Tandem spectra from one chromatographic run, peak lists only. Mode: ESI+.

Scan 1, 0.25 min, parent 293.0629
203.0526|100  180.9023|23  164.9301|22  230.1399|21  112.8946|19  162.0497|18
202.0638|17  142.9466|17  175.0434|13  159.0256|13

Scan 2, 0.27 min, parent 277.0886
277.0882|100  216.1216|40  159.0278|22  198.1121|18  180.0638|17  244.1159|16
96.9226|13  97.0284|11  175.0452|10  84.0420|10

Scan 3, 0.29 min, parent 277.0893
277.0901|100  216.1221|88  150.0888|35  262.1268|30  130.0505|29  244.1194|29
198.1130|24  131.0565|23  84.0801|23  161.0679|19

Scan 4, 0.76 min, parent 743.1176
622.0308|100  105.0691|19  122.0959|18  623.0334|14

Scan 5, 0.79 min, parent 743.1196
622.0280|100  623.0317|18  122.0956|17  105.0692|13

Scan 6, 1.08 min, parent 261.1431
131.0008|100  149.0107|26  167.0225|25  166.9795|14  105.0689|12  86.0983|8
112.9938|7  140.0679|6  151.0084|6  170.1178|5

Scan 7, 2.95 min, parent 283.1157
263.0696|100  264.0765|28  107.0488|14  211.0757|12  253.0829|10  218.0706|8
131.0005|6  235.0800|6  119.0508|6  145.0627|6

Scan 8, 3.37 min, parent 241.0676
221.1643|100  193.1694|36  222.1671|20  239.1753|18  82.0520|14  95.0586|10
194.1718|8  121.1009|6  81.0426|5

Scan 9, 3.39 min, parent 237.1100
221.1650|100  193.1685|38  222.1686|14  95.0598|14  145.0645|9  82.0513|8
109.0752|6  175.1104|6  105.0688|5

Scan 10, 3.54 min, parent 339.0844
164.0698|100  136.0746|40  182.0810|16  124.0759|11  148.0764|11  166.0856|11
165.0730|8  194.0796|7  152.0698|5  319.1720|5

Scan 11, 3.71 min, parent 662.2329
295.0970|100  267.1023|20  296.1006|19  313.1075|12

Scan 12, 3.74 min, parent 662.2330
295.0968|100  296.1005|21  267.1021|21  313.1078|11

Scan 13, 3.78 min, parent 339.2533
164.0701|100  136.0757|29  182.0802|20  135.1171|8  147.1165|7  121.0992|6
165.0741|6  273.2203|5  109.1002|5  119.0844|4

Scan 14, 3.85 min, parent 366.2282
194.0818|100  152.0699|52  153.0411|39  137.0571|27  195.1365|24  347.1744|18
212.0899|17  166.0871|14  147.0433|11  138.0611|11

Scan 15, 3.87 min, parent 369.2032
194.0816|100  152.0712|60  212.0920|15  367.2109|11  195.0853|9  153.0751|8
166.0860|5  281.0668|5  367.2663|4

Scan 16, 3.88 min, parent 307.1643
156.0763|100  108.0434|47  156.0112|32  92.0493|16  173.0576|14  154.0608|12
245.1030|10  218.0220|8  230.0785|6  141.0537|5

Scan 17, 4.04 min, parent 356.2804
356.2807|100  338.2732|12  74.0592|6  100.0760|5  111.0785|4  109.0651|4
135.1156|4  257.1294|4  354.2503|3  95.0868|3

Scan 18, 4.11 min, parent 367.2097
367.2111|100  217.0967|50  277.1159|23  126.0915|21  290.1278|21  326.0919|20
74.0606|19  365.2231|19  121.0629|18  291.1312|18

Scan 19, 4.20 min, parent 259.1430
231.1501|100  164.0696|53  216.1281|44  259.1451|34  189.1017|31  136.0743|27
215.0823|21  188.1340|21  123.0653|21  122.0594|19

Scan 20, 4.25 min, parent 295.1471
144.0800|100  235.0964|18  193.0502|16  235.1309|10  217.0826|9  175.0395|8
131.0832|8  160.0735|6  133.0621|6  145.0677|6

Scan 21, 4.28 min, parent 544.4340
544.4346|100  142.1219|17  508.4126|15  526.4226|14  509.4156|7  244.2386|7
286.2522|6  227.2096|5  541.4332|4  481.4141|4

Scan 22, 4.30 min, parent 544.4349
544.4332|100  508.4131|19  526.4216|15  142.1222|13  481.4166|10  244.2402|8
86.0951|6  270.2149|6  527.4241|5  542.4371|5

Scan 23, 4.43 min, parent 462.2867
462.2868|100  287.1994|10  133.0646|8  269.1914|6  288.2045|4  93.0677|4
107.0484|3  190.0899|3  176.1074|3  251.1818|3

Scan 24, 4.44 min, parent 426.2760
301.1913|100  426.2751|56  302.1941|22  272.1519|10  300.1842|10  126.0910|9
122.0970|7  303.1972|6  424.3116|4

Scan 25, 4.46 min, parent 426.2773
301.1928|100  426.2754|68  302.1936|22  272.1539|16  300.1869|15  122.0971|10
303.1732|10  126.0889|8  424.3102|7  237.1137|6

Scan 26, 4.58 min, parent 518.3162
518.3134|100  400.2510|11  515.4076|10  275.1349|6  173.0951|5  194.0887|5
232.1351|5  516.3295|5  317.1530|5  135.0820|5

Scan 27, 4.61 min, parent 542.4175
542.4190|100  524.4076|65  216.2076|38  185.1655|36  525.4095|20  86.0965|19
540.3990|15  465.3689|11  522.3878|10  258.2177|9

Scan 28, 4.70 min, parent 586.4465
586.4461|100  508.4151|38  526.4265|24  142.1222|13  527.4286|10  286.2499|9
509.4189|8  244.2394|6  227.2107|5  293.2131|4

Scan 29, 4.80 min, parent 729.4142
499.2605|100  305.1299|51  500.2640|28  287.1189|18  269.1065|9  306.1319|7
323.1397|5  501.2700|5

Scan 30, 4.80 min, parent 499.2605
305.1286|100  287.1176|72  269.1071|49  386.2729|17  499.2596|15  306.1312|14
404.2800|14  251.0978|11  323.1395|9  288.1194|8

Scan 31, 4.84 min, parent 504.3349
504.3356|100  386.2712|10  404.2834|8  368.2608|3  259.1472|3  387.2753|3
405.2831|2  101.0598|2  194.0811|1  212.0935|1

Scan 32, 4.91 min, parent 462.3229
462.3242|100  460.3080|53  287.2014|11  271.2029|10  269.1911|9  105.0705|8
347.1519|8  133.0971|8  159.0791|7  350.2330|7

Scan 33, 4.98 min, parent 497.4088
497.4077|100  410.3292|25  364.3221|10  434.3427|9  406.3484|8  293.2547|8
411.3359|8  143.1165|6  435.3486|6  114.1014|5

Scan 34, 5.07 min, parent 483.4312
483.4284|100  396.3528|22  331.0833|17  413.3779|13  286.0451|12  137.0590|11
114.1046|11  481.2777|10  395.3658|9  438.3734|9

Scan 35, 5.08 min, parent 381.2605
381.2635|100  189.1275|8  379.2531|8  173.0990|8  93.0652|7  145.1000|6
326.1529|6  159.1172|6

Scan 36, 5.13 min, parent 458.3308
458.3288|100  456.3151|24  123.0423|4  159.1173|3  95.0864|3  255.1201|3
269.1400|3  119.0847|3  327.2249|3  135.0863|2

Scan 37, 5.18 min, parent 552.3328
552.3361|100  550.4196|47  534.3240|25  549.3820|15  535.3257|13  314.0822|10
450.3271|10  523.1450|9  147.0428|8  536.3456|8

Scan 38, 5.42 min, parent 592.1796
592.1809|100  533.1724|28  590.1663|15  531.1610|9  534.1703|8  123.0415|5
474.1525|4  589.3425|3  532.1696|3  533.1089|3

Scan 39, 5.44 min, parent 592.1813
592.1802|100  533.1680|33  590.1712|22  531.1512|12  534.1733|9  548.1545|5
589.1489|5  123.0805|4  535.1740|4  133.1023|4

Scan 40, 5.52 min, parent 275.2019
159.1166|100  145.1013|77  119.0861|64  131.0856|61  157.1011|51  105.0697|45
133.1014|43  173.1333|41  107.0853|40  121.1007|31

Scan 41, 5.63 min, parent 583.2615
565.2501|100  566.2547|39  567.2618|19  521.2528|15  583.2632|14  539.2740|12
255.1494|11  493.2673|11  283.1437|10  451.2177|10

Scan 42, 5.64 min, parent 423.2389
423.2396|100  254.2492|37  222.1500|19  361.1108|17  237.1126|15  256.2133|10
145.0992|9  163.1091|8  107.0846|8  109.1022|8

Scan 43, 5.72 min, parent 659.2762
659.2789|100  572.2707|41  599.2521|30  600.2629|23  641.2662|18  573.2702|16
555.2653|15  181.1232|14  571.2649|14  527.2654|11

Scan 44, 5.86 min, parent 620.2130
540.0103|100  620.2133|90  477.9930|40  558.0234|32  561.2015|23  393.9744|22
415.9774|18  475.9962|17  618.2050|17  331.9570|16

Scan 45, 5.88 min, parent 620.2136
620.2137|100  540.0101|66  561.1981|23  558.0200|22  477.9909|22  393.9739|18
618.2120|15  455.9921|12  475.9987|11  415.9753|11

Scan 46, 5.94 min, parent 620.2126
620.2142|100  540.0107|98  558.0219|33  477.9918|32  561.2020|22  393.9754|22
476.0003|18  415.9743|16  413.9818|15  455.9921|15

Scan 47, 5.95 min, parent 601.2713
601.2698|100  599.2895|32  557.2821|12  573.2740|11  299.2607|10  188.0982|7
583.2578|7  560.1618|6  121.1020|6  255.1480|6

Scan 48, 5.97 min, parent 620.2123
540.0099|100  620.2129|41  477.9942|38  349.2016|37  558.0209|32  476.0012|21
293.1509|19  393.9767|18  455.9946|18  415.9766|16

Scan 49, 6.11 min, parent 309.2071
137.0608|100  109.0676|16  262.2170|16  83.0853|13  95.0843|12  151.0783|12
147.1182|11  123.0816|10  133.1000|10  263.2148|9

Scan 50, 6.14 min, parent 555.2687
555.2692|100  553.2546|25  123.0403|10  509.2235|9  480.2309|8  251.1274|8
177.0865|7  553.3619|7  123.0796|7  121.1014|6

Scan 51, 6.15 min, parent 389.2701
389.2696|100  371.2583|22  130.0663|9  387.2884|6  121.0998|5  109.0970|4
387.2322|4  372.2593|4  125.0594|3

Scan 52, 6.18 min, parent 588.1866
588.1893|100  529.1726|18  586.1897|8  530.1737|7  585.2794|7  573.1647|6
533.1693|5  586.2742|4  489.1837|4  574.1654|4

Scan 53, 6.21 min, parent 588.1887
588.1876|100  529.1730|17  530.1794|7  586.1875|7  573.1627|5  585.2748|4
533.1706|4  439.1890|3  574.1645|3  586.2790|3

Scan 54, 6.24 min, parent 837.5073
240.2703|100  498.3549|68  480.3470|52  555.3787|45  369.3155|38  426.3401|30
708.4617|24  527.3896|24  819.4884|19  199.0710|18

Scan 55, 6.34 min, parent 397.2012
397.2026|100  107.0857|13  95.0847|10  109.1019|7  133.0999|7  209.0790|7
145.1014|6  131.0858|6  123.0403|6  157.1042|5

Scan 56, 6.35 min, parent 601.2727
601.2721|100  573.2767|14  599.2983|10  557.2828|7  555.2655|6  583.2611|6
574.2827|5  529.2823|5  558.2863|4  567.2669|4

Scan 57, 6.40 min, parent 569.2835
569.2823|100  567.2658|18  541.2840|9  497.2977|5  498.3023|4  397.2056|3
538.2280|3  542.2896|3  496.2477|3  510.2529|2

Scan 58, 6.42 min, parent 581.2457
581.2456|100  508.2162|17  553.2507|5  509.2205|5  563.2319|3  484.2190|2
521.2272|2  452.2269|2  535.2407|1  564.2450|1

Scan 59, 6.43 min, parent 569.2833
569.2812|100  567.2632|17  541.2621|3  523.2297|3  551.2689|2  497.2895|2
397.1996|2  496.2473|2  552.2769|2  409.1921|1

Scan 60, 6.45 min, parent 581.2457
581.2455|100  508.2189|17  509.2191|10  555.2695|5  539.2717|5  553.2535|5
563.2365|4  484.2184|3  521.2281|3  554.2565|3

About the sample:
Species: Ceratotherium simum simum
Instrument: maXis
Preparation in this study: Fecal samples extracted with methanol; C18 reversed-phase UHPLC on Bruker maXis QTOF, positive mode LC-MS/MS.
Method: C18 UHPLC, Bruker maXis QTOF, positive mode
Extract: methanol
Material: feces
Dataset: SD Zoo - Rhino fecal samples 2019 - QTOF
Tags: rhino, transition, fecal metabolome
